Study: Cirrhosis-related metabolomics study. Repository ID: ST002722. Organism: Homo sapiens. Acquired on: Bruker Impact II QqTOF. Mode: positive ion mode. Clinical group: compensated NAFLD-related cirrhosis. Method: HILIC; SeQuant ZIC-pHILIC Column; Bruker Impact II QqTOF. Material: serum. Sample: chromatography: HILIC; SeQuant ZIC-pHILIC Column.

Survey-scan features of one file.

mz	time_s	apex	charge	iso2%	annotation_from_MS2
745.522	263	3.2e3	-	-
150.056	266	2.4e4	-	-	C5H12NO2S+
86.060	266	1.8e4	-	-
568.341	266	6.9e3	1	-
570.356	266	2.9e3	-	-
522.356	269	3.7e4	1	-
544.340	269	3.1e4	1	18	C28H51NO7P+
153.064	269	3.0e4	-	-
524.371	269	2.6e4	1	7
510.356	269	3.0e3	1	-
520.340	272	5.7e4	1	-
358.208	272	5.4e4	1	4
341.182	272	6.9e3	1	-
496.341	275	1.1e5	1	6	C24H51NO7P+
991.672	275	3.5e3	1	-
494.325	281	4.6e3	1	-
314.182	284	3.6e4	1	4
297.155	284	1.9e4	1	-
123.054	284	5.3e3	-	-	C6H7N2O+
176.068	284	2.9e3	-	-
203.090	290	2.4e4	1	-
185.079	290	2.1e4	1	-
167.068	290	3.3e3	-	-
149.058	290	3.0e3	-	-
220.117	292	1.3e4	1	-	C9H18NO5+
223.116	298	2.7e3	-	-
547.306	301	4.9e3	1	-
271.164	304	5.6e3	1	-
160.095	304	4.2e3	-	-
253.128	307	4.9e4	1	-
270.155	307	1.9e4	-	-
526.266	307	1.7e4	1	9
155.105	307	4.1e3	-	-
173.115	307	3.7e3	-	-
257.150	313	5.4e3	-	-	C12H21N2O4+
190.048	316	4.6e3	-	-
958.551	316	2.9e3	1	-
180.064	319	2.4e4	-	-
105.034	319	1.2e4	-	-
450.322	322	2.7e4	1	7	C26H44NO5+
